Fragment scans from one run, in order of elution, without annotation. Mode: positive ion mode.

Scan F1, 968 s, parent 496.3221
mz,intensity
184.0739,999
104.1072,790
105.1131,121
185.0810,67
478.3381,60
86.1034,48
479.3263,38

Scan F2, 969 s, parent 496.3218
mz,intensity
184.0735,999
104.1080,756
185.0764,122
478.3267,72
86.0942,57
105.1132,49
313.2882,44
135.1165,37
185.1308,33

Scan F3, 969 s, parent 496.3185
mz,intensity
184.0728,999
104.1072,547
185.0731,84
86.0988,66
313.2800,61
105.1084,47
479.3474,41
376.3932,39
184.1515,38
478.3694,35

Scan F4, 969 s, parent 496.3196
mz,intensity
104.1068,999
184.0744,972
478.3431,90
185.0685,84
86.0974,38
313.2769,38
125.0004,35

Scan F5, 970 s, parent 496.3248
mz,intensity
184.0733,999
104.1072,617
185.0782,83
86.0945,82
105.1084,67
478.3202,49
258.1129,33
61.0350,30
258.1786,30

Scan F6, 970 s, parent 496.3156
mz,intensity
184.0737,999
104.1064,641
86.0970,81
478.3320,54
185.0784,52
313.2822,46
258.1069,41

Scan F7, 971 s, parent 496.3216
mz,intensity
184.0727,999
104.1068,801
478.3253,102
86.0961,71
185.0824,57
105.1101,44
313.2650,35

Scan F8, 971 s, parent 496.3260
mz,intensity
184.0729,999
104.1072,751
105.1113,61
478.3373,52
185.0738,51
86.0969,42

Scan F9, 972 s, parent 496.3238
mz,intensity
184.0727,999
104.1065,650
185.0729,68
258.1203,67
478.3342,66
86.0951,63
105.1077,60
479.3515,35

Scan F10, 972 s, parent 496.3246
mz,intensity
184.0735,999
104.1060,842
86.0947,88
185.0783,72
478.3268,66
313.2945,43
479.3249,41

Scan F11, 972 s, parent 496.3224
mz,intensity
184.0728,999
104.1067,899
478.3282,85
86.0967,79
105.1076,58
185.0865,46
313.2695,33

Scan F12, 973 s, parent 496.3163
mz,intensity
184.0733,999
104.1069,655
478.3175,82
125.0044,59
105.1080,45
151.1185,42
86.0964,40
185.0751,40
313.2708,33
199.1852,30

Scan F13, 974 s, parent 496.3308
mz,intensity
184.0748,999
104.1075,893
496.3381,394
86.0953,94
478.3239,84
185.0737,63
105.1072,42
220.0932,39
313.2725,37
479.3181,32

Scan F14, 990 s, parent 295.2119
mz,intensity
81.0694,999
81.0336,965
151.1120,650
95.0497,640
67.0542,523
107.0855,480
93.0702,472
79.0531,430
69.0697,429
165.1270,325
83.0489,307
119.0858,274
95.0858,238
135.1216,232

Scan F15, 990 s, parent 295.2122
mz,intensity
81.0321,999
151.1117,780
95.0505,717
67.0536,566
81.0690,554
93.0702,450
107.0859,449
69.0693,419
79.0537,388
105.0712,320
83.0493,309
109.1024,286
133.0979,283
83.0853,268

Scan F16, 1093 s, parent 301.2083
mz,intensity
135.1164,999
93.0705,582
107.0871,359
149.0987,330
79.0541,106
121.1062,104
136.1247,98
94.0725,87
77.0402,74
91.0512,65
111.1223,46

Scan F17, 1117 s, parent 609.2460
mz,intensity
592.4308,999
467.2696,980
124.0963,960

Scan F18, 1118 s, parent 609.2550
mz,intensity
540.3232,999
563.3235,961
607.7411,941

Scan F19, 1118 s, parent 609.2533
mz,intensity
275.1108,999
184.0595,905

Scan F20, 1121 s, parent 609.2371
mz,intensity
535.3615,999

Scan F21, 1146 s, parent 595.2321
mz,intensity
535.2535,999
109.1079,689

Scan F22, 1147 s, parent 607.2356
mz,intensity
607.2544,999
606.2336,44

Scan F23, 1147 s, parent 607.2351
mz,intensity
579.2736,999
547.2279,788
175.1285,611

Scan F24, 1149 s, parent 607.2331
mz,intensity
579.2574,999
548.2194,652
547.2226,537
580.2414,353
144.0722,340
595.3773,333

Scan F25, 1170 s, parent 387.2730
mz,intensity
119.0855,999
189.1632,819
135.1173,628
93.0687,370
207.1757,349
235.1707,311
121.1018,198
107.0862,150
190.1712,137
83.0866,120
208.1780,77
191.2181,75
120.0919,70
133.0991,65

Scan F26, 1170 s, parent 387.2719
mz,intensity
119.0856,999
189.1635,691
135.1161,610
235.1707,358
207.1775,351
107.0856,210
93.0708,202
121.1046,165
133.0978,163
83.0844,111
190.1644,108
147.1180,90
236.1691,86
136.1211,85

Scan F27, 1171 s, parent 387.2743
mz,intensity
119.0862,999
189.1645,775
135.1168,504
93.0703,359
207.1737,293
235.1732,286
121.0994,241
107.0832,213
83.0871,183
190.1752,139
147.1182,113
133.1029,102
136.1228,96
208.1703,90

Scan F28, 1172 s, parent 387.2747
mz,intensity
119.0858,999
189.1669,790
135.1176,479
207.1752,389
121.1000,289
93.0693,277
235.1685,236
83.0871,145
107.0898,143
133.1008,133
136.1216,122
120.0890,84
190.1665,74
208.1901,61

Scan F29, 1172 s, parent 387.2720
mz,intensity
119.0867,999
189.1645,824
135.1180,403
207.1771,395
121.1002,315
235.1673,307
93.0700,235
190.1676,180
133.1031,155
107.0833,144
109.0992,128
136.1163,126
147.1169,110
83.0867,84

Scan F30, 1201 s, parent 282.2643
mz,intensity
69.0692,999
83.0847,899
81.0699,391
97.1021,321
71.0856,266
97.0649,265
100.0761,257
114.0930,229
93.0692,211
111.1182,200
107.0850,193
86.0594,192
111.0787,171
109.0992,153

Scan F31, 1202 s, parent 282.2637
mz,intensity
69.0699,999
83.0855,944
97.1011,784
95.0853,527
114.0917,417
100.0758,401
97.0660,346
71.0861,325
81.0696,307
121.1005,289
107.0856,258
111.0811,258
111.1160,243
93.0715,227

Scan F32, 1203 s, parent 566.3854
mz,intensity
221.1897,999
203.1784,548
222.1908,306
282.2719,88
204.1799,86
283.2762,71
161.1343,58
237.1808,51
219.1747,46
163.1495,43
107.0825,38
93.0654,36

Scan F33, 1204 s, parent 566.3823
mz,intensity
221.1902,999
203.1793,812
222.2006,177
283.2789,134
221.2685,114
163.1541,76
161.1322,64
204.1947,54

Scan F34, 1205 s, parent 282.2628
mz,intensity
69.0694,999
83.0856,911
97.1010,624
81.0696,455
71.0853,444
100.0766,402
95.0852,352
86.0597,326
97.0646,293
114.0907,275
109.1026,264
135.1147,263
93.0698,254
111.1165,247

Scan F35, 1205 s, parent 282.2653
mz,intensity
83.0854,999
69.0697,963
97.1024,738
95.0855,405
71.0854,383
114.0911,352
81.0687,348
97.0647,315
121.1037,311
135.1168,294
93.0704,287
100.0763,259
111.0821,211
107.0868,206

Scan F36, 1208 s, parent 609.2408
mz,intensity
591.2552,999
591.3141,654
515.3141,318
550.2417,300
549.2494,250
556.8013,241
519.2089,232
589.4915,223

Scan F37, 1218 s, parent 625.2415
mz,intensity
565.2314,999
565.2728,779
566.2335,690
538.3036,674
608.2627,593
538.2151,544
526.5007,536
539.2470,430
581.2645,430
363.6912,422
521.2805,406

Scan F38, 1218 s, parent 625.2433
mz,intensity
538.2536,999
565.2477,865
608.3250,693
581.2901,619
566.2239,544
566.3379,515
607.2489,455
89.0500,380
249.1309,380
521.2921,380
539.3331,380

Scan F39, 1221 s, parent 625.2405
mz,intensity
538.2432,999
538.3220,632
565.2466,619
608.2446,599
566.2608,559
607.2473,506
521.2702,453
185.0839,433
609.2711,433
567.3029,399
477.2479,346
566.3432,346
537.8348,340
465.3059,326

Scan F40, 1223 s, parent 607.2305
mz,intensity
149.1001,999
547.2263,924

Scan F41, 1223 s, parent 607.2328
mz,intensity
547.2303,999
519.2472,790
548.2451,776
181.1101,731

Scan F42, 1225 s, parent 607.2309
mz,intensity
547.2306,999
548.2070,814
433.2461,740
149.1306,703

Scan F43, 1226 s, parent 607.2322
mz,intensity
547.2434,999
119.0835,616
427.2846,505

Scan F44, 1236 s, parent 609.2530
mz,intensity
592.2990,999
591.2585,853
607.2969,458
592.2337,451
159.1248,402
453.2842,375

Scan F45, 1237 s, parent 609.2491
mz,intensity
591.2635,999
592.2674,350
559.2255,311
607.3414,277
531.2278,222
607.2911,174
532.2449,161
461.0218,155
550.2465,155

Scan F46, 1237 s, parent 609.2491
mz,intensity
591.2522,999
592.2651,386
559.2556,174
531.2374,116
549.2960,91
514.8399,89

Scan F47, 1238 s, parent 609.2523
mz,intensity
591.2603,999
592.2502,345
531.2485,135
593.2729,118
559.2423,110
569.0852,93
530.2084,87
604.2043,82
237.2066,75

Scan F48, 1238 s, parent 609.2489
mz,intensity
591.2587,999
592.2733,308
559.2332,213
531.2355,142
593.2780,123
551.2573,103
515.2451,90
549.2361,68
560.2197,58
532.2385,54
577.2400,49

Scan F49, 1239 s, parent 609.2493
mz,intensity
591.2580,999
592.2595,321
559.2308,179
531.2438,178
550.2625,71
593.2568,60
560.2518,58
577.2505,57
593.3721,41

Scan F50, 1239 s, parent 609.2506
mz,intensity
591.2604,999
592.2700,392
531.2447,117
559.2281,109
593.2593,85
550.2496,74
560.2322,65
531.3134,62
577.2305,49
549.2513,46

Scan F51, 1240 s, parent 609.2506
mz,intensity
591.2617,999
592.2546,352
531.2439,192
559.2363,127
593.2712,88
549.2668,72
550.2457,57
577.2282,56

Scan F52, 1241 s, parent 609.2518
mz,intensity
591.2605,999
592.2662,453
531.2269,154
559.2258,148
593.2668,100
560.2472,73
550.2612,70
549.2578,67
577.2620,57
532.2327,51

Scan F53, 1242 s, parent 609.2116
mz,intensity
591.2575,999
592.2563,353
531.2433,149
593.2590,132
532.2268,86
559.2429,75
550.2613,67
413.3758,59
549.2386,56
577.2170,53
551.2949,50

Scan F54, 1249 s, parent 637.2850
mz,intensity
581.2413,999
582.2532,315
525.1862,130
393.0896,80
583.2370,66
290.1324,49

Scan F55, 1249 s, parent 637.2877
mz,intensity
581.2411,999
582.2449,361
525.1887,172
358.8464,48
347.1394,44
337.0101,43
393.0802,43
381.2614,39
583.2713,39

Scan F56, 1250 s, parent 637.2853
mz,intensity
581.2411,999
582.2493,457
525.1832,110
393.0805,54
337.0283,48

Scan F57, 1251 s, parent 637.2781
mz,intensity
581.2385,999
582.2473,483
393.0841,103
525.1680,89
526.1893,81
583.2562,62
525.2702,52
163.0077,50
311.1625,48

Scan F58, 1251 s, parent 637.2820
mz,intensity
581.2426,999
582.2438,320
525.1851,159
393.0776,81
581.4357,76
583.2477,67
526.1803,50
584.2554,49

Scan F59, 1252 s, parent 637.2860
mz,intensity
581.2437,999
582.2506,368
525.1776,167
393.0863,69
394.1455,56

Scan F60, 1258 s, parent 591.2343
mz,intensity
167.1099,999
351.2898,894

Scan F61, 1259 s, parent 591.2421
mz,intensity
584.6893,999
161.1296,925

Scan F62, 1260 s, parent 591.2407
mz,intensity
531.2969,999
243.1403,909

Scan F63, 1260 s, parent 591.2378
mz,intensity
358.1711,999
531.2245,699

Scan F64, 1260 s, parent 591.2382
mz,intensity
313.2662,999
531.2443,897
275.7366,864

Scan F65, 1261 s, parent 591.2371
mz,intensity
591.2584,999
591.5153,18

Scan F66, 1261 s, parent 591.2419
mz,intensity
591.2582,999

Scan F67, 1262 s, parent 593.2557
mz,intensity
591.2634,999
535.4359,75
419.2575,63
533.2634,56

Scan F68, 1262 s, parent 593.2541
mz,intensity
591.2628,999
533.2609,103
501.1257,50
460.2438,49

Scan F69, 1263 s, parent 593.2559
mz,intensity
591.2545,999
533.2588,228
442.8345,87
534.2575,67
555.8300,66

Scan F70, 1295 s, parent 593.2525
mz,intensity
533.2612,999
479.4648,701

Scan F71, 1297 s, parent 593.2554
mz,intensity
533.2531,999
534.2541,302
510.4247,108
203.1788,106

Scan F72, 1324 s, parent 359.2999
mz,intensity
85.1010,999
71.0860,998
95.0857,791
81.0698,566
109.1024,386
267.2694,334
97.1020,333
83.0863,303
341.3096,229
123.1181,224
111.1179,200
69.0695,164
67.0552,160
285.2813,118

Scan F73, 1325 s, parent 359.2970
mz,intensity
71.0851,999
85.1010,949
95.0856,944
81.0691,552
109.1011,399
267.2679,335
97.1007,299
123.1178,278
83.0857,233
67.0551,221
69.0694,201
341.3011,166
111.1167,158
285.2777,146

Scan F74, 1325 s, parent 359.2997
mz,intensity
85.1016,999
71.0849,848
95.0869,677
81.0698,416
109.1023,410
83.0858,351
97.1021,283
123.1157,275
341.3063,211
267.2631,189
69.0679,165
67.0535,161
285.2764,132
137.1324,120

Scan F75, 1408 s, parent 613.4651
mz,intensity
261.2233,999
259.2100,972
81.0670,871
595.4586,769
595.5051,763
337.2711,695
335.2563,614
123.1154,594
336.2614,540
333.2344,493
241.1862,479
539.4975,466
297.2696,459
95.0832,445

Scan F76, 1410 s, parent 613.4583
mz,intensity
335.2513,999
595.4739,369
259.2043,277
335.3120,232
235.2061,213
261.2111,210
95.0853,204
149.1290,193
194.1605,193
261.2454,193
543.4102,193
491.4843,154
503.4448,154
135.1154,145

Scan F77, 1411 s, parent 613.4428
mz,intensity
335.2538,999
109.0985,443
259.2131,439
135.1195,412
595.4622,376
147.1202,349
333.2479,309
95.0854,300
81.0669,287
137.1325,264
336.2675,260
241.1969,251
189.1616,242
521.4413,242

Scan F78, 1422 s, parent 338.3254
mz,intensity
83.0849,999
97.1011,865
69.0694,688
95.0854,469
111.1159,423
71.0844,381
114.0925,340
121.1026,323
81.0702,322
85.1002,310
135.1157,304
107.0860,292
109.0994,282
128.1079,251

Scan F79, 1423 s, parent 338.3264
mz,intensity
83.0860,999
97.1017,961
69.0702,708
114.0931,442
81.0701,441
95.0854,420
71.0854,419
100.0768,346
111.0798,339
135.1180,337
109.1013,331
85.1006,329
111.1155,294
121.1022,288

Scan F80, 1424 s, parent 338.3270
mz,intensity
83.0857,999
97.1021,895
69.0694,888
71.0860,546
114.0917,515
81.0701,512
100.0762,492
111.1150,485
95.0865,415
109.1006,401
85.1004,390
135.1174,383
121.1013,363
97.0663,304

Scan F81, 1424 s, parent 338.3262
mz,intensity
83.0851,999
97.1017,818
69.0696,683
100.0761,491
95.0869,444
111.1178,421
114.0903,392
81.0702,380
71.0857,356
109.1012,351
97.0657,315
85.1012,289
121.1018,287
135.1183,243

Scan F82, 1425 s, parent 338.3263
mz,intensity
97.1004,999
83.0857,887
69.0701,821
95.0852,554
111.1161,483
100.0751,479
81.0700,406
135.1166,400
71.0852,390
114.0936,374
109.1009,323
85.1012,295
121.1031,258
128.1060,255

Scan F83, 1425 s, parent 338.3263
mz,intensity
83.0853,999
97.1021,852
69.0701,767
95.0860,570
114.0917,468
135.1166,439
71.0851,422
81.0696,415
100.0760,390
111.1166,388
85.1018,328
121.0998,315
109.1011,294
125.0952,272

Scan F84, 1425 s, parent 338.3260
mz,intensity
83.0853,999
97.1018,862
69.0693,749
95.0856,486
114.0915,441
100.0768,440
71.0863,432
111.1166,362
135.1174,322
81.0695,320
109.1008,299
121.1016,281
128.1063,258
93.0710,246

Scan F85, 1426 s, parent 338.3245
mz,intensity
83.0858,999
97.1010,933
69.0698,704
100.0760,426
95.0869,425
135.1166,411
114.0926,409
81.0711,407
71.0856,391
111.1180,360
121.1017,319
85.1005,307
97.0652,305
107.0859,281

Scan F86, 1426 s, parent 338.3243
mz,intensity
83.0852,999
97.1009,919
69.0701,781
81.0696,567
100.0766,461
95.0864,395
114.0918,381
71.0854,376
111.1175,330
109.1024,319
85.1013,313
111.0799,305
97.0656,287
135.1171,272

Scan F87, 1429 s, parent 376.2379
mz,intensity
293.1962,999
302.1845,903
292.2042,658
303.1845,413
209.1404,400
126.0529,387

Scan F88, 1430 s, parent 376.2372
mz,intensity
293.1842,999
303.1942,814
292.1990,730
209.1288,473
294.2138,365
302.2247,365

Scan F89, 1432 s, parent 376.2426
mz,intensity
302.1878,999
292.2044,564
293.1857,527
209.1303,307
303.1888,299
277.2184,216

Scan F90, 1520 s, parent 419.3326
mz,intensity
153.0553,999
376.2652,138
141.0542,76
154.0599,66

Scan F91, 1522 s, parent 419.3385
mz,intensity
153.0560,999
419.3433,183
376.2602,156
154.0607,146
141.0614,85
215.1490,49

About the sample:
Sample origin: Eremophila delisseri
MS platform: micrOTOF-Q II
Study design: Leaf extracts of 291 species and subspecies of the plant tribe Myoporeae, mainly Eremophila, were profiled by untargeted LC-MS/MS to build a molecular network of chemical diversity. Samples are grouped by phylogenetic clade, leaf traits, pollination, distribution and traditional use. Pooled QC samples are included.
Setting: eremean
Phylogenetic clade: h3
Material: leaf extract
Project: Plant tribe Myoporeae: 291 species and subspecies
